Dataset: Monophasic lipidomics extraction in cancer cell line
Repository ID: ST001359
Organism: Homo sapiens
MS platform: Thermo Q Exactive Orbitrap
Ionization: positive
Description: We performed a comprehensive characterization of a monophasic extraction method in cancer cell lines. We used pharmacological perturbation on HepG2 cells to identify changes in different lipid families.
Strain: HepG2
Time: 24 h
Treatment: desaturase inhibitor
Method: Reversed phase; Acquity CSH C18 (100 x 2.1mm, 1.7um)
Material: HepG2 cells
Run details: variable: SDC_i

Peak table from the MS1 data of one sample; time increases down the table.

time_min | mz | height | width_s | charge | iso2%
9.85 | 942.686 | 9.0e5 | 7 | 1 | -
9.85 | 622.540 | 6.5e5 | 6 | 1 | -
9.85 | 868.605 | 6.4e5 | 10 | 1 | -
9.85 | 809.649 | 4.4e5 | 5 | - | -
9.85 | 946.718 | 4.2e5 | 6 | - | -
9.85 | 837.685 | 3.8e5 | 6 | 1 | -
9.85 | 846.671 | 2.3e5 | 5 | - | -
9.85 | 901.674 | 2.2e5 | 5 | 1 | -
9.87 | 920.704 | 2.3e6 | 6 | 1 | 20
9.87 | 782.651 | 1.9e6 | 6 | - | -
9.87 | 784.528 | 9.2e5 | 7 | 1 | 16
9.87 | 788.557 | 7.5e5 | 4 | - | -
9.87 | 1078.447 | 5.4e5 | 9 | 1 | -
9.87 | 832.653 | 3.4e5 | 6 | - | -
9.87 | 624.236 | 2.7e5 | 5 | - | -
9.87 | 875.721 | 2.5e5 | 6 | 1 | -
9.89 | 826.631 | 3.1e6 | 5 | 1 | -
9.89 | 605.551 | 2.2e6 | 6 | 1 | 10
9.89 | 833.675 | 1.7e6 | 5 | 1 | 14
9.89 | 852.648 | 9.7e5 | 6 | 1 | 27
9.89 | 601.519 | 9.2e5 | 7 | 1 | -
9.89 | 605.524 | 8.6e5 | 5 | 1 | -
9.89 | 847.690 | 7.9e5 | 6 | 1 | -
9.89 | 783.633 | 4.7e5 | 5 | 1 | -
9.89 | 882.492 | 3.0e5 | 7 | 1 | -
9.89 | 791.536 | 2.8e5 | 8 | - | -
9.89 | 881.612 | 2.6e5 | 6 | - | -
9.89 | 889.738 | 2.5e5 | 8 | - | -
9.90 | 738.625 | 3.5e6 | 5 | 1 | 12
9.90 | 686.573 | 3.4e6 | 5 | 1 | 15
9.90 | 784.586 | 2.5e6 | 8 | 1 | -
9.90 | 660.557 | 1.6e6 | 5 | 1 | -
9.90 | 843.740 | 8.0e5 | 6 | 1 | -
9.90 | 663.569 | 6.4e5 | 6 | 1 | -
9.90 | 648.557 | 6.1e5 | 6 | 1 | -
9.90 | 618.583 | 5.5e5 | 6 | 1 | -
9.90 | 662.572 | 5.4e5 | 6 | - | -
9.90 | 691.528 | 5.2e5 | 6 | - | -
9.90 | 980.470 | 4.8e5 | 8 | 1 | -
9.90 | 619.530 | 4.0e5 | 6 | 1 | -
9.90 | 657.487 | 3.8e5 | 9 | 1 | -
9.90 | 986.487 | 3.5e5 | 10 | - | -
9.90 | 438.380 | 2.9e5 | 190 | - | -
9.90 | 857.754 | 2.9e5 | 6 | - | -
9.90 | 703.576 | 2.4e5 | 11 | 1 | -
9.92 | 574.557 | 4.1e6 | 5 | 1 | 14
9.92 | 636.602 | 1.2e6 | 6 | 1 | 16
9.92 | 614.549 | 7.2e5 | 5 | 1 | -
9.92 | 693.687 | 6.9e5 | 5 | 1 | -
9.92 | 1106.447 | 4.8e5 | 11 | - | -
9.92 | 650.620 | 4.5e5 | 3 | - | -
9.92 | 844.580 | 4.1e5 | 5 | 1 | -
9.92 | 1100.430 | 3.8e5 | 10 | 1 | -
9.92 | 868.670 | 3.7e5 | 13 | - | -
9.92 | 665.512 | 3.0e5 | 5 | - | -
9.92 | 705.626 | 2.8e5 | 3 | - | -
9.92 | 678.606 | 2.5e5 | 16 | - | -
9.93 | 679.672 | 2.4e6 | 5 | 1 | 12
9.93 | 848.653 | 2.1e6 | 6 | 1 | 17
9.93 | 712.588 | 8.7e5 | 6 | 1 | 29
9.93 | 818.563 | 5.6e5 | 3 | 1 | -
9.93 | 938.528 | 2.3e5 | 3 | - | -
9.94 | 958.720 | 9.1e5 | 5 | 1 | -
9.96 | 866.664 | 2.1e6 | 17 | 1 | -
9.96 | 980.701 | 4.4e5 | 5 | 1 | 21
9.97 | 821.650 | 1.5e6 | 6 | 1 | 13
9.97 | 1150.784 | 1.0e6 | 5 | 1 | 24
9.97 | 919.628 | 9.4e5 | 4 | 1 | 15
9.97 | 1154.762 | 6.7e5 | 6 | 1 | 29
9.97 | 1172.765 | 5.9e5 | 5 | 1 | 23
9.97 | 746.606 | 5.7e5 | 4 | - | -
9.97 | 941.611 | 2.7e5 | 5 | 1 | -
9.97 | 1137.565 | 2.2e5 | 3 | - | -
9.98 | 831.695 | 2.2e6 | 8 | 1 | 15
9.98 | 813.685 | 2.1e6 | 10 | 1 | -
9.98 | 808.666 | 4.5e5 | 7 | 1 | -
9.98 | 1159.718 | 4.4e5 | 6 | 1 | 25
9.98 | 819.646 | 2.7e5 | 5 | - | -
9.98 | 1137.736 | 2.6e5 | 6 | 1 | -
9.99 | 932.705 | 1.7e6 | 5 | 1 | 20
9.99 | 818.591 | 1.3e6 | 22 | 1 | -
9.99 | 848.616 | 5.5e5 | 6 | 1 | 30
9.99 | 840.575 | 3.5e5 | 11 | 1 | -
9.99 | 706.634 | 2.8e5 | 11 | - | -
10.00 | 782.652 | 2.3e6 | 5 | 1 | 16
10.00 | 798.639 | 1.2e6 | 7 | - | -
10.00 | 572.526 | 1.2e6 | 5 | 1 | -
10.00 | 795.635 | 1.0e6 | 5 | 1 | 18
10.00 | 954.686 | 1.0e6 | 5 | 1 | 20
10.00 | 893.613 | 7.5e5 | 6 | 1 | -
10.00 | 844.609 | 5.8e5 | 17 | 1 | -
10.00 | 537.489 | 5.0e5 | 5 | 1 | -
10.00 | 805.680 | 4.8e5 | 5 | 1 | -
10.00 | 1124.770 | 3.4e5 | 5 | 1 | -
10.00 | 642.604 | 2.6e5 | 5 | - | -
10.00 | 1146.749 | 2.4e5 | 5 | 1 | -
10.00 | 679.432 | 2.3e5 | 9 | 1 | -
10.00 | 1013.306 | 2.3e5 | 3 | - | -
10.02 | 577.481 | 1.1e6 | 5 | 1 | -
10.02 | 964.731 | 5.4e5 | 5 | 1 | -
10.02 | 986.712 | 3.4e5 | 5 | 1 | -
10.02 | 764.642 | 2.7e5 | 4 | - | -
10.02 | 327.008 | 2.4e5 | 47 | - | -
10.02 | 915.595 | 2.4e5 | 6 | 1 | -
10.03 | 828.648 | 5.6e6 | 8 | 1 | 17
10.03 | 772.623 | 3.4e6 | 7 | - | -
10.03 | 734.571 | 2.9e6 | 7 | 1 | 12
10.03 | 1070.704 | 2.7e6 | 6 | 1 | 26
10.03 | 990.746 | 2.0e6 | 6 | 1 | 23
10.03 | 641.512 | 1.8e6 | 16 | 1 | 11
10.03 | 1012.728 | 1.1e6 | 6 | 1 | 22
10.03 | 1114.668 | 9.8e5 | 6 | 1 | 26
10.03 | 1188.356 | 7.4e5 | 5 | 1 | 67
10.03 | 1092.686 | 6.1e5 | 4 | 1 | -
10.03 | 1187.353 | 5.4e5 | 5 | - | -
10.03 | 972.736 | 3.2e5 | 4 | 1 | 28
10.03 | 922.592 | 2.8e5 | 10 | 1 | -
10.05 | 1173.339 | 2.0e6 | 5 | 1 | -
10.05 | 822.639 | 7.9e5 | 4 | 1 | -
10.05 | 756.553 | 5.5e5 | 6 | 1 | -
10.05 | 1147.464 | 2.3e5 | 4 | - | -
10.06 | 804.592 | 2.3e6 | 5 | 1 | 21
10.06 | 603.497 | 1.9e6 | 6 | 1 | 8
10.06 | 825.686 | 1.8e6 | 6 | 1 | 14
10.06 | 812.662 | 1.3e6 | 5 | - | -
10.06 | 563.505 | 8.9e5 | 6 | 1 | -
10.06 | 834.644 | 8.6e5 | 5 | 1 | -
10.06 | 794.650 | 5.0e5 | 5 | - | -
10.06 | 826.574 | 4.0e5 | 5 | 1 | 22
10.08 | 598.542 | 2.8e6 | 6 | 1 | 9
10.08 | 580.567 | 2.2e6 | 5 | 1 | 10
10.08 | 562.557 | 9.2e5 | 5 | 1 | -
10.08 | 667.671 | 4.9e5 | 5 | 1 | -
10.08 | 668.620 | 3.6e5 | 12 | 1 | -
10.08 | 619.471 | 3.1e5 | 6 | 1 | -
10.08 | 640.589 | 2.6e5 | 8 | 1 | -
10.09 | 829.681 | 2.7e6 | 6 | 1 | -
10.09 | 662.573 | 1.6e6 | 9 | 1 | -
10.09 | 748.623 | 1.6e6 | 5 | 1 | 13
10.09 | 667.529 | 5.3e5 | 9 | 1 | -
10.09 | 565.568 | 4.3e5 | 7 | 1 | -
10.09 | 982.258 | 3.2e5 | 4 | 1 | 79
10.09 | 666.688 | 2.8e5 | 8 | - | -
10.09 | 682.635 | 2.5e5 | 8 | 1 | -
10.11 | 655.672 | 4.2e6 | 5 | 1 | 10
10.11 | 790.633 | 3.7e6 | 8 | 1 | 13
10.11 | 590.549 | 1.7e6 | 5 | 1 | -
10.11 | 669.688 | 1.4e6 | 6 | 1 | 13
10.11 | 612.606 | 6.1e5 | 5 | 1 | -
10.11 | 550.555 | 5.9e5 | 5 | 1 | -
10.11 | 652.673 | 5.5e5 | 8 | 1 | -
10.11 | 786.647 | 4.8e5 | 6 | - | -
10.11 | 808.628 | 3.6e5 | 4 | 1 | -
10.11 | 1136.128 | 3.2e5 | 3 | 1 | -
10.11 | 681.626 | 2.5e5 | 6 | - | -
10.12 | 754.576 | 1.4e6 | 5 | 1 | 14
10.12 | 644.599 | 5.6e5 | 8 | 1 | -
10.12 | 1180.779 | 4.6e5 | 7 | 1 | 29
10.12 | 1185.735 | 3.5e5 | 7 | 1 | 31
10.12 | 589.520 | 3.4e5 | 6 | 1 | -
10.12 | 776.559 | 2.9e5 | 5 | 1 | -
10.13 | 624.558 | 2.0e6 | 6 | 1 | 9
10.13 | 784.587 | 1.6e6 | 6 | 1 | -
10.13 | 844.689 | 9.3e5 | 5 | 1 | 15
10.13 | 629.513 | 8.8e5 | 6 | 1 | -
10.13 | 594.583 | 4.4e5 | 16 | 1 | -
10.13 | 806.568 | 2.7e5 | 4 | - | -
10.13 | 694.636 | 2.3e5 | 7 | 1 | -
10.15 | 803.666 | 5.3e5 | 5 | 1 | -
10.15 | 493.409 | 2.2e5 | 30 | - | -
10.16 | 1130.672 | 1.5e6 | 5 | 1 | 22
10.16 | 736.767 | 4.4e5 | 6 | 1 | -
10.16 | 649.662 | 3.5e5 | 7 | 1 | -
10.16 | 750.784 | 2.6e5 | 6 | 1 | -
10.17 | 816.648 | 1.6e6 | 8 | 1 | -
10.17 | 970.721 | 1.2e6 | 5 | 1 | 22
10.17 | 646.615 | 9.7e5 | 5 | 1 | 10
10.17 | 854.665 | 4.4e5 | 9 | 1 | -
10.17 | 1026.687 | 3.7e5 | 5 | 1 | 28
10.17 | 664.625 | 3.4e5 | 5 | 1 | -
10.17 | 776.674 | 3.4e5 | 5 | 1 | -
10.17 | 770.651 | 2.9e5 | 5 | 1 | -
10.17 | 303.226 | 2.6e5 | 26 | - | -
10.18 | 774.639 | 2.0e6 | 5 | 1 | 10
10.18 | 784.667 | 6.6e5 | 5 | 1 | -
10.18 | 914.528 | 5.7e5 | 6 | 1 | 13
10.18 | 1108.774 | 4.7e5 | 5 | 1 | 25
10.18 | 1130.755 | 4.1e5 | 4 | 1 | 26
10.19 | 758.652 | 4.8e6 | 4 | 1 | 14
10.19 | 620.599 | 1.6e6 | 5 | 1 | 10
10.19 | 794.568 | 1.5e6 | 6 | 1 | -
10.19 | 780.634 | 1.2e6 | 5 | 1 | -
10.19 | 824.654 | 1.1e6 | 5 | 1 | -
10.19 | 596.599 | 5.6e5 | 7 | 1 | -
10.19 | 944.704 | 5.6e5 | 5 | 1 | -
10.19 | 638.610 | 5.3e5 | 4 | 1 | -
10.20 | 962.716 | 5.4e6 | 5 | 1 | 19
10.20 | 984.698 | 3.5e6 | 5 | 1 | 21
10.20 | 850.670 | 1.3e6 | 6 | 1 | 17
10.20 | 1104.657 | 7.5e5 | 4 | 1 | 19
10.21 | 1054.709 | 1.0e6 | 5 | 1 | 24
10.21 | 612.594 | 8.3e5 | 5 | 1 | 9
10.21 | 974.753 | 6.5e5 | 5 | 1 | 22
10.21 | 1098.676 | 4.2e5 | 4 | 1 | -
10.21 | 996.734 | 3.6e5 | 5 | 1 | -
10.21 | 822.602 | 2.8e5 | 6 | 1 | -
10.21 | 1076.692 | 2.4e5 | 5 | 1 | 28
10.22 | 686.574 | 5.4e6 | 5 | 1 | -
10.22 | 756.653 | 3.2e5 | 5 | 1 | -
10.22 | 916.679 | 2.6e5 | 5 | 1 | -
10.23 | 691.529 | 2.2e6 | 5 | 1 | 13
10.23 | 606.584 | 5.5e5 | 5 | 1 | -
10.23 | 707.502 | 4.2e5 | 5 | 1 | -
10.23 | 794.644 | 3.9e5 | 15 | 1 | -
10.24 | 580.568 | 5.3e6 | 5 | 1 | 9
10.24 | 562.557 | 2.4e6 | 4 | 1 | 8
10.24 | 667.672 | 1.1e6 | 5 | 1 | -
10.24 | 474.827 | 6.8e5 | 21 | - | -
10.24 | 681.688 | 5.4e5 | 5 | 1 | -
10.24 | 502.826 | 4.6e5 | 11 | - | -
10.24 | 594.786 | 3.8e5 | 20 | - | -
10.24 | 496.808 | 3.6e5 | 21 | - | -
10.24 | 602.550 | 3.5e5 | 4 | 1 | -
10.24 | 354.867 | 3.2e5 | 22 | - | -
10.24 | 622.785 | 2.9e5 | 10 | - | -
10.24 | 616.769 | 2.7e5 | 11 | - | -
10.24 | 714.745 | 2.4e5 | 9 | - | -
10.24 | 799.641 | 2.4e5 | 4 | - | -
10.25 | 382.866 | 1.6e6 | 21 | - | -
10.25 | 262.907 | 1.2e6 | 22 | - | -
10.25 | 452.845 | 7.3e5 | 24 | - | -
10.25 | 600.803 | 5.4e5 | 20 | - | -
10.25 | 776.624 | 4.6e5 | 4 | 1 | -
10.25 | 263.270 | 4.2e5 | 24 | 1 | -
10.25 | 781.582 | 4.1e5 | 3 | - | -
10.25 | 373.912 | 4.1e5 | 26 | - | -
10.25 | 480.844 | 4.0e5 | 20 | - | -
10.25 | 392.943 | 3.9e5 | 25 | - | -
10.25 | 692.763 | 2.7e5 | 21 | - | -
10.25 | 395.894 | 2.3e5 | 24 | - | -
10.25 | 398.841 | 2.3e5 | 20 | - | -
10.26 | 572.804 | 4.8e5 | 22 | - | -
10.26 | 360.884 | 3.5e5 | 22 | - | -
10.26 | 670.781 | 3.3e5 | 22 | - | -
10.26 | 890.665 | 2.8e5 | 5 | 1 | -
10.26 | 302.145 | 2.5e5 | 27 | - | -
10.26 | 249.254 | 2.5e5 | 25 | - | -
10.26 | 790.738 | 2.3e5 | 9 | - | -
10.28 | 641.513 | 2.2e6 | 5 | 1 | 10
10.28 | 548.505 | 1.8e6 | 5 | 1 | 8
10.28 | 866.665 | 1.2e6 | 6 | 1 | -
10.28 | 430.863 | 3.6e5 | 25 | - | -
10.29 | 636.558 | 4.2e6 | 6 | 1 | 11
10.29 | 796.668 | 1.6e6 | 5 | 1 | 13
10.29 | 610.578 | 4.3e5 | 5 | 1 | -
10.29 | 657.487 | 3.8e5 | 5 | 1 | -
10.29 | 706.636 | 3.0e5 | 6 | 1 | -
10.29 | 414.925 | 2.2e5 | 25 | - | -
10.30 | 840.648 | 3.6e6 | 5 | 1 | -
10.30 | 798.603 | 2.2e6 | 5 | 1 | 14
10.30 | 828.693 | 1.3e6 | 4 | 1 | 16
10.30 | 836.617 | 4.7e5 | 5 | 1 | -
10.30 | 592.568 | 2.9e5 | 5 | 1 | -
10.31 | 667.529 | 1.0e6 | 5 | 1 | 12
10.31 | 820.582 | 5.8e5 | 5 | 1 | -
10.32 | 775.670 | 4.3e6 | 6 | 1 | 14
10.32 | 770.652 | 3.9e6 | 4 | 1 | 14
10.32 | 780.592 | 2.3e6 | 5 | 1 | 14
10.32 | 803.687 | 1.1e6 | 7 | 1 | -
10.32 | 824.657 | 8.8e5 | 5 | 1 | -
10.32 | 632.599 | 7.5e5 | 5 | 1 | -
10.32 | 752.641 | 5.4e5 | 4 | 1 | 19
10.32 | 802.575 | 5.1e5 | 5 | 1 | -
10.32 | 806.606 | 3.1e5 | 5 | 1 | -
10.33 | 662.573 | 2.8e6 | 6 | 1 | 12
10.33 | 730.576 | 5.1e5 | 5 | 1 | -
10.33 | 693.545 | 3.8e5 | 5 | - | -
10.33 | 719.703 | 2.4e5 | 4 | - | -
10.33 | 732.650 | 2.2e5 | 3 | - | -
10.34 | 688.588 | 1.4e6 | 5 | 1 | -
10.34 | 922.292 | 1.2e6 | 4 | 1 | 77
10.34 | 810.602 | 6.6e5 | 5 | 1 | -
10.34 | 606.583 | 5.4e5 | 6 | 1 | -
10.34 | 1114.676 | 4.6e5 | 4 | 1 | 32
10.34 | 785.236 | 3.1e5 | 4 | 1 | -
10.35 | 994.716 | 2.8e6 | 5 | 1 | 22
10.35 | 955.624 | 1.9e6 | 5 | 1 | 12
10.35 | 1173.563 | 7.9e5 | 5 | 1 | -
10.35 | 1047.586 | 6.2e5 | 5 | 1 | -
10.35 | 1075.584 | 4.3e5 | 4 | - | -
10.35 | 954.722 | 4.1e5 | 5 | 1 | -
10.35 | 475.308 | 3.5e5 | 5 | - | -
10.36 | 1053.601 | 1.2e6 | 5 | 1 | 16
10.36 | 1151.579 | 9.3e5 | 6 | 1 | 25
10.36 | 1145.561 | 5.5e5 | 6 | 1 | -
10.36 | 1167.548 | 4.0e5 | 4 | 1 | -
10.36 | 944.707 | 2.8e5 | 5 | 1 | -
10.36 | 631.623 | 2.6e5 | 13 | - | -
10.38 | 933.643 | 5.1e6 | 6 | 1 | 16
10.38 | 910.592 | 5.7e5 | 7 | 1 | -
10.38 | 748.588 | 3.7e5 | 9 | 1 | -
10.38 | 832.659 | 3.5e5 | 5 | 1 | -
10.38 | 942.125 | 2.6e5 | 3 | - | -
10.38 | 526.432 | 2.5e5 | 205 | - | -
10.39 | 812.614 | 1.7e6 | 6 | - | -
10.39 | 582.583 | 1.2e6 | 5 | 1 | -
10.39 | 851.640 | 8.8e5 | 5 | 1 | -
10.39 | 936.605 | 7.3e5 | 10 | 1 | 22
10.39 | 984.675 | 3.5e5 | 5 | - | -
10.39 | 834.668 | 2.8e5 | 4 | - | -
10.41 | 838.629 | 1.7e6 | 8 | 1 | -
10.41 | 928.708 | 1.2e6 | 5 | 1 | 21
10.41 | 1088.662 | 7.6e5 | 6 | 1 | -
10.41 | 715.609 | 5.5e5 | 4 | - | -
10.41 | 622.613 | 3.9e5 | 6 | - | -
10.43 | 907.628 | 4.1e6 | 6 | 1 | 22
10.43 | 929.609 | 1.2e6 | 5 | 1 | 19
10.43 | 1027.587 | 9.4e5 | 5 | 1 | -
10.43 | 714.606 | 7.4e5 | 5 | - | -
10.43 | 630.618 | 5.4e5 | 14 | - | -
10.43 | 1002.742 | 4.4e5 | 5 | 1 | -
10.43 | 826.630 | 3.6e5 | 4 | - | -
10.43 | 796.669 | 3.5e5 | 6 | - | -
10.43 | 1148.545 | 2.7e5 | 5 | - | -
10.43 | 918.697 | 2.5e5 | 20 | - | -
10.43 | 769.659 | 2.2e5 | 6 | - | -
10.43 | 732.590 | 2.2e5 | 4 | - | -
10.43 | 607.470 | 3.5e6 | 5 | 1 | 13
10.43 | 569.514 | 3.0e6 | 5 | 1 | -
10.43 | 1155.048 | 1.6e6 | 5 | 1 | 33
10.43 | 604.604 | 6.7e5 | 8 | 1 | -
10.43 | 1125.562 | 5.7e5 | 6 | 1 | -
10.43 | 788.254 | 4.9e5 | 5 | 3 | -
10.43 | 1021.571 | 4.7e5 | 6 | 1 | -
10.43 | 901.389 | 4.6e5 | 5 | 1 | -
10.43 | 1119.547 | 4.5e5 | 6 | 1 | -
10.43 | 803.416 | 3.8e5 | 6 | - | -
10.43 | 1141.527 | 3.2e5 | 7 | - | -
10.43 | 865.643 | 3.1e5 | 10 | - | -
10.43 | 1138.784 | 2.9e5 | 4 | - | -
10.45 | 711.454 | 1.2e6 | 6 | 1 | -
10.45 | 341.305 | 9.2e5 | 7 | 1 | -
10.45 | 285.243 | 6.6e5 | 4 | 1 | -
10.45 | 650.573 | 4.6e5 | 9 | 1 | -
10.45 | 920.636 | 4.5e5 | 9 | 1 | -
10.45 | 600.556 | 4.1e5 | 6 | - | -
10.45 | 628.589 | 3.7e5 | 7 | 1 | -
10.45 | 786.639 | 3.6e5 | 8 | - | -
10.45 | 682.573 | 3.5e5 | 4 | - | -
10.45 | 870.625 | 3.2e5 | 10 | 1 | -
10.45 | 831.410 | 2.9e5 | 5 | - | -
10.45 | 538.556 | 2.7e5 | 3 | - | -
10.45 | 854.666 | 2.4e5 | 5 | - | -
10.46 | 391.285 | 3.5e6 | 192 | 1 | 4
10.46 | 839.700 | 1.5e6 | 6 | 1 | 15
10.46 | 656.618 | 1.1e6 | 5 | 1 | -
10.46 | 1181.065 | 1.0e6 | 4 | 1 | 33
10.46 | 892.677 | 7.1e5 | 6 | 1 | -
10.46 | 627.573 | 4.3e5 | 7 | - | -
10.46 | 1147.546 | 4.2e5 | 7 | - | -
10.46 | 874.634 | 3.6e5 | 4 | - | -
10.46 | 923.371 | 2.6e5 | 4 | - | -
10.46 | 958.590 | 2.5e5 | 11 | 1 | -
10.47 | 595.531 | 4.8e6 | 6 | 1 | 11
10.47 | 990.745 | 2.1e6 | 5 | 1 | 19
10.47 | 1012.727 | 8.1e5 | 3 | 1 | -
10.47 | 646.614 | 5.4e5 | 5 | 1 | -
10.47 | 666.638 | 2.2e5 | 8 | - | -
10.48 | 633.486 | 5.9e6 | 6 | 1 | 11
10.48 | 808.666 | 4.3e6 | 6 | - | -
10.48 | 968.618 | 7.6e5 | 5 | 1 | 21
10.48 | 949.390 | 6.4e5 | 5 | 1 | -
10.48 | 864.638 | 6.0e5 | 9 | - | -
10.48 | 708.588 | 5.8e5 | 5 | 1 | -
10.48 | 820.661 | 5.8e5 | 11 | 1 | -
10.48 | 829.431 | 5.0e5 | 6 | 1 | -
10.48 | 664.622 | 4.8e5 | 5 | 1 | -
10.48 | 338.342 | 4.2e5 | 148 | 1 | -
10.48 | 668.619 | 4.0e5 | 8 | 1 | -
10.48 | 1165.766 | 3.9e5 | 5 | 1 | -
10.48 | 1060.576 | 2.7e5 | 3 | - | -
10.48 | 1187.750 | 2.6e5 | 6 | 1 | -
10.48 | 274.274 | 2.5e5 | 15 | - | -
10.48 | 1088.575 | 2.4e5 | 3 | 1 | -
10.48 | 742.621 | 2.2e5 | 7 | 1 | -
10.49 | 737.471 | 2.8e6 | 6 | 1 | 10
10.49 | 667.528 | 2.4e6 | 5 | 1 | 10
10.49 | 688.587 | 1.6e6 | 5 | 1 | 14
10.49 | 848.617 | 1.3e6 | 5 | 1 | 19
10.49 | 626.571 | 8.7e5 | 6 | - | -
10.49 | 857.428 | 6.6e5 | 6 | 1 | -
10.49 | 927.407 | 6.3e5 | 6 | 1 | -
10.49 | 653.583 | 6.2e5 | 5 | - | -
10.49 | 1182.794 | 5.5e5 | 5 | 1 | 28
10.49 | 866.665 | 5.3e5 | 6 | 1 | -
10.49 | 300.145 | 4.4e5 | 8 | - | -
10.49 | 697.654 | 3.2e5 | 9 | - | -
10.49 | 731.452 | 2.9e5 | 5 | 1 | -
10.49 | 955.406 | 2.9e5 | 6 | 1 | -
10.49 | 756.591 | 2.8e5 | 5 | 1 | -
